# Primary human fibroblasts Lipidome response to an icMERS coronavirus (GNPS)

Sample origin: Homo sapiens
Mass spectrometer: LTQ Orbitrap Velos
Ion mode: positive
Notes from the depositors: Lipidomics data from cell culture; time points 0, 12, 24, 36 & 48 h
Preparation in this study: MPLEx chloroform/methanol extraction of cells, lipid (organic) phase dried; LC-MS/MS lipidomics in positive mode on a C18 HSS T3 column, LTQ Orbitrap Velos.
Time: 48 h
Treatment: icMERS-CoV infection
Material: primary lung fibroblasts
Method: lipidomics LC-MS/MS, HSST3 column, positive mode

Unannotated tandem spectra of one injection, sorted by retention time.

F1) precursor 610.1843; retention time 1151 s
strong (>30%): 285.009 355.069
medium (5-30%): 149.045 167.055 221.084 239.094 281.051 299.061 344.976 400.984 415.036 418.995
weak (<5%): 184.073 225.043 266.999 339.037 359.028 373.080 489.055

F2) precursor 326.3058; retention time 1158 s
strong (>30%): 298.284 326.302
medium (5-30%): 284.254 308.278 309.292
weak (<5%): 153.991 183.093 267.326 291.362 298.909

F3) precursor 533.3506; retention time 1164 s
strong (>30%): 392.362 515.468
medium (5-30%): 255.230 269.210 293.191 387.452 391.329 393.443 420.702 421.449 431.229 445.383 457.453 458.380 459.463 461.659 473.532 475.526 477.403 487.371 491.562 497.349 498.380 501.545 514.393 516.453 522.464 524.967
weak (<5%): 283.354 311.296 361.401 378.818 385.364 403.322 471.544 488.460

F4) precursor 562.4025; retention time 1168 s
strong (>30%): 544.457 545.496
medium (5-30%): 191.128 255.145 262.285 283.273 341.174 347.279 362.235 363.304 393.373 419.324 421.465 426.313 431.376 432.386 433.318 449.525 450.426 459.383 475.181 483.107 485.358 486.310 499.518 502.564 503.392 504.400 517.661 526.398 527.441 530.218 532.403 543.519 553.745 554.529

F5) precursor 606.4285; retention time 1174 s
strong (>30%): 265.227 493.503 494.468 551.419 588.519 589.523
medium (5-30%): 135.121 184.083 249.311 266.336 267.279 321.296 323.380 406.039 459.457 466.477 467.511 478.288 492.505 519.424 520.624 521.380 525.381 530.591 532.705 546.489 548.572 550.342 561.115 562.471 570.389 571.471 574.532 587.836 595.365 598.001

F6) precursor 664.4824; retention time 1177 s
strong (>30%): 606.508 608.485 647.571
medium (5-30%): 552.469 605.769 607.514 609.476 629.659 646.576 653.250 655.907
weak (<5%): 190.079 277.325 476.771 481.421 498.930 519.457 520.238 530.387 535.474 549.529 551.611 573.466 591.347 597.405 601.619 603.069 604.748 611.538 618.565 620.401 621.305 628.566 636.566 637.772 653.923

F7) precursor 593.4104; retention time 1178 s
strong (>30%): 535.405 575.455
medium (5-30%): 491.353 519.406 533.493 534.444 537.276 538.234 561.591 576.502 584.511 585.299
weak (<5%): 255.228 313.312 327.274 371.131 403.481 405.038 431.414 461.404 463.408 465.920 471.428 479.461 481.203 489.508 495.395 505.511 509.174 517.328 518.497 531.521 547.554 549.474 552.265 557.452

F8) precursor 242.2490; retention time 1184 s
strong (>30%): 242.253
medium (5-30%): 196.251 200.181 206.190 224.261 225.130
weak (<5%): 57.979 109.121 116.122 123.132 128.140 140.142 154.124 156.198 160.131 168.132 170.171 181.230 182.190 183.181 184.079 197.105 198.207 207.219

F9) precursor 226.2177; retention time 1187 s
strong (>30%): 141.089 166.211 167.177 208.246
medium (5-30%): 113.107 127.130 150.161 194.188 198.193 209.216
weak (<5%): 83.108 128.153 136.171 138.147 142.140 152.119 154.173 155.158 162.201 163.091 164.159 169.070 170.183 176.043 177.179 182.039 184.225 190.133 191.245

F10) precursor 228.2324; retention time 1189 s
strong (>30%): 193.210 210.135 211.156
medium (5-30%): 126.165 142.171 152.199 168.194 169.096 170.144 182.213 186.209 192.237 200.229
weak (<5%): 100.075 116.085 121.109 128.121 135.159 136.071 147.176 163.088 180.180 209.263 214.148

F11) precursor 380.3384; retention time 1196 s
strong (>30%): 362.342 363.340
medium (5-30%): 320.343 324.321 334.364 344.347 348.254
weak (<5%): 109.129 155.000 178.197 195.140 196.250 207.206 209.159 210.139 224.200 234.233 235.260 237.198 250.270 251.256 252.230 257.251 258.221 259.181 265.302 304.331 319.356 321.288 322.358 326.369 338.362 339.174 345.283 352.429 364.336

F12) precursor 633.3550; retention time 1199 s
strong (>30%): 216.123 419.230 633.351
medium (5-30%): 100.076 123.117 136.052 218.130 383.253 570.351 597.374
weak (<5%): 115.039 124.112 159.065 176.091 182.154 202.107 242.139 255.159 298.201 353.243 356.231 379.200 416.228 445.246 501.308 539.331 567.362

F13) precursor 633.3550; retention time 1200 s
strong (>30%): 419.309 597.492
medium (5-30%): 216.146 567.500
weak (<5%): 298.256 383.347 419.924 501.397 539.507 570.485 573.517 575.550 598.474 615.453 616.444

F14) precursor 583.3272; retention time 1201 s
strong (>30%): 565.364
medium (5-30%): 341.321 527.104 564.563
weak (<5%): 313.098 397.438 409.225 421.424 442.433 471.079 480.444 483.372 498.366 500.505 507.346 509.325 519.365 520.424 523.260 524.361 525.448 537.556 550.626 566.277

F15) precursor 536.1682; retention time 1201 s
strong (>30%): 149.045 281.051 299.061 415.036
medium (5-30%): 167.055 221.084 223.063 239.093 341.017 344.976 359.028
weak (<5%): 147.065 184.072 195.002 225.042 297.081 326.965 355.069 399.004 503.106

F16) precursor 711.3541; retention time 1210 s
strong (>30%): 653.299
medium (5-30%): 184.073 255.231 369.181 443.239 597.237 678.408
weak (<5%): 95.085 97.064 113.867 123.117 133.086 140.144 171.139 176.124 202.105 205.059 231.088 256.233 283.264 307.952 416.950 460.690 507.979 622.990 693.382

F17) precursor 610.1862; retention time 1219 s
strong (>30%): 355.069
medium (5-30%): 149.045 221.084 239.094 281.051 285.009 299.062 400.985 415.036 418.995
weak (<5%): 167.055 184.073 225.043 266.998 326.965 344.976 359.028 371.100 373.081 489.054 526.362

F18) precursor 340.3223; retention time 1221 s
strong (>30%): 298.336 322.311
medium (5-30%): 183.193 280.339 281.323 284.257 294.296 299.260 304.312 309.355 323.269
weak (<5%): 95.133 111.151 124.122 138.129 166.196 182.153 199.208 204.187 211.252 220.201 227.130 228.097 234.291 236.054 238.296 242.291 266.216 270.283 276.346 279.202 282.200 283.320 293.275 296.266 326.974

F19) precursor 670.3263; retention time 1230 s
strong (>30%): 652.548 653.465
medium (5-30%): 255.194 283.285 555.593 593.468 611.375 612.523 614.465 636.549 638.522 647.398
weak (<5%): 281.244 282.215 357.221 446.390 467.386 472.809 512.350 552.965 557.634 585.252 589.530 594.549 596.579 597.493 608.010 610.423 621.539 625.497 626.429 635.444 639.532 651.723 654.339 661.247

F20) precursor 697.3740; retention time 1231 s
strong (>30%): 369.182 611.325 639.320
medium (5-30%): 133.085 184.073 255.232 256.235 269.248 433.151 577.516 583.256 599.504 697.367
weak (<5%): 95.085 103.039 127.877 154.995 168.879 223.255 235.125 241.917 253.134 270.251 309.280 354.388 387.192 501.704 518.745 527.195

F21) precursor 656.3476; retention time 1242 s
strong (>30%): 638.432 639.429
medium (5-30%): 199.091 215.089 463.230 479.336 515.513 541.623 581.189 597.282 598.513 599.354 600.284 605.471 607.437 621.633
weak (<5%): 341.377 367.297 457.232 471.031 498.493 533.427 543.445 544.458 568.782 571.316 572.530 579.375 587.574 593.463 603.618 611.512 612.577 620.881 624.476 640.285

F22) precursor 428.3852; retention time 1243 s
strong (>30%): 318.960 341.193 410.355 411.301
medium (5-30%): 185.195 208.939 214.211 266.311 269.188 270.245 285.179 288.269 316.334 342.228 356.214 365.380 368.394 369.309 370.346 383.425 384.272 392.437 393.232
weak (<5%): 203.155 281.274 284.314 287.193 298.307 315.364 318.168 325.339 351.324 362.376 372.338 382.379 398.942

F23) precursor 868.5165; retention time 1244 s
strong (>30%): 371.202 453.312 499.331 581.450 654.470 821.678
medium (5-30%): 202.127 216.074 298.169 324.210 571.383 699.482 736.583
weak (<5%): 242.135 284.211 367.370 371.936 397.222 406.329 416.258 454.396 538.473 614.435 680.275 683.758 693.537 783.575 850.624 851.655

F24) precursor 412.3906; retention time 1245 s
strong (>30%): 349.368 394.324 395.327
medium (5-30%): 269.158 289.305 290.283 299.310 314.389 351.659 352.335 353.259 365.380 366.451 367.429 370.343 376.446 380.419
weak (<5%): 165.205 183.161 232.234 282.292 288.231 300.365 311.234 324.332 327.293 333.254 339.300 342.384 356.377 357.217 368.408 369.221 378.314 396.332 403.872

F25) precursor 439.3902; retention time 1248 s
strong (>30%): 421.361 422.355
medium (5-30%): 309.313 317.314 325.090 351.356 379.360 381.270 383.354 393.351 403.360 407.409
weak (<5%): 149.042 193.194 209.267 227.114 253.229 255.180 267.228 271.308 277.250 281.239 284.144 295.222 311.161 327.221 337.330 339.347 357.328 363.247 365.332 369.232 380.288 397.432 404.432 411.430

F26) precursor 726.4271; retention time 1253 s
strong (>30%): 184.073 255.231 369.183 611.325 639.321 726.428
medium (5-30%): 96.047 133.086 139.179 139.971 146.980 191.825 353.832 357.148 396.377 400.719 416.812 433.154 453.696 542.489 581.776 583.254 605.545 606.553 627.539 628.534 667.557 677.972

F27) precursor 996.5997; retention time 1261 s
strong (>30%): 581.476 782.588 864.759
medium (5-30%): 216.105 298.175 499.374 699.516
weak (<5%): 285.322 367.341 416.311 459.474 525.511 582.478 650.489 742.749 783.210 808.649 821.703

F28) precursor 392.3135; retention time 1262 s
strong (>30%): 250.182 262.200 374.329
medium (5-30%): 192.199 220.176 221.244 222.192 238.144 261.202 264.201 276.222 280.155 337.121 347.364 375.257
weak (<5%): 113.046 149.080 150.016 164.095 167.120 178.111 207.148 233.178 236.174 248.244 249.182 263.233 277.253 279.155 290.364 308.322 332.232 334.349 356.352 357.409 373.422

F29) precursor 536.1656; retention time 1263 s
strong (>30%): 116.107 149.045 281.051 299.061
medium (5-30%): 123.117 167.055 221.084 223.063 225.042 239.095 326.964 341.017 344.976 359.028 415.036
weak (<5%): 117.110 136.052 138.049 142.122 147.065 202.108 220.127 227.176 227.200 283.031 285.012 355.068 417.854 470.334

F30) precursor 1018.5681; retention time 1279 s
strong (>30%): 283.338 493.299 777.575 833.673 1000.853 1001.806
medium (5-30%): 280.258 325.181 373.248 393.234 516.408 549.215 549.842 569.416 609.583 634.764 639.544 646.807 684.729 751.645 753.964 776.467 778.970 788.876 860.304 890.180 891.472 897.516 930.693 931.706 933.348 944.894 970.121 975.137 983.525 986.758

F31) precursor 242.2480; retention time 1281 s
strong (>30%): 182.105 196.230 200.198 207.186 225.200
medium (5-30%): 88.123 95.116 99.035 100.114 102.134 107.915 125.052 134.062 135.173 140.153 142.148 146.099 157.048 158.175 164.156 167.206 168.158 170.146 171.174 181.128 183.162 184.188 189.236 197.153 197.978 210.242 214.250 222.930 225.990

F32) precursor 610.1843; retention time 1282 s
strong (>30%): 355.069
medium (5-30%): 149.045 221.084 239.094 281.051 285.009 299.061 344.976 400.984 415.036 418.995
weak (<5%): 135.080 167.055 184.073 225.042 266.998 339.038 371.101 373.080 489.055 526.362

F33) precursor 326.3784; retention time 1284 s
strong (>30%): 298.310 326.378
weak (<5%): 267.268 268.300 284.295 308.293

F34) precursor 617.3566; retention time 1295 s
strong (>30%): 503.523 504.487 581.463
medium (5-30%): 476.492 477.460 502.581 505.457
weak (<5%): 141.094 298.208 365.378 416.291 461.545 462.539 475.468 478.462 532.387 544.572 582.390 599.638 601.578

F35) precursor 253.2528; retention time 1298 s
strong (>30%): 235.229
medium (5-30%): 123.073 151.096 165.205 179.094 193.177 197.226 207.232 217.239 236.182
weak (<5%): 111.087 113.127 115.131 137.162 139.168 163.123 166.971 169.154 175.112 177.182 189.243 194.131 199.172 207.988 211.168 221.215

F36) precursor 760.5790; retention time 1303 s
strong (>30%): 133.086 184.073
medium (5-30%): 117.091 177.112
weak (<5%): 97.101 111.117 125.000 131.070 149.045 175.096 221.085 225.042 239.094 281.051 283.263 299.061 300.062 301.059 341.018 355.069 359.028 360.029 361.026 415.036 417.034

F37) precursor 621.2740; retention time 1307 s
strong (>30%): 565.210 621.272
medium (5-30%): 309.279 377.055 433.117 509.148
weak (<5%): 133.086 184.073 239.046 253.098 295.110 369.182

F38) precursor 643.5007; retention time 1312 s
strong (>30%): 531.451
medium (5-30%): 445.372 557.479
weak (<5%): 309.356 377.397 378.346 475.457 489.438 490.459 501.435 532.414 587.565 613.600 625.455 626.602 634.834

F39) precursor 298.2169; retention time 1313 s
strong (>30%): 280.267
medium (5-30%): 98.030 238.253 252.186 281.302
weak (<5%): 137.116 156.108 175.204 178.136 179.208 183.168 197.205 200.195 209.211 239.162 240.256 242.192 261.287 263.226 265.174

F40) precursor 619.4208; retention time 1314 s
strong (>30%): 309.356 611.076
medium (5-30%): 507.423 581.574 583.560 601.609
weak (<5%): 171.136 293.749 315.975 395.403 425.851 431.047 448.010 469.938 491.892 557.984 559.518 561.527 573.515 584.500 588.875 602.575 612.443
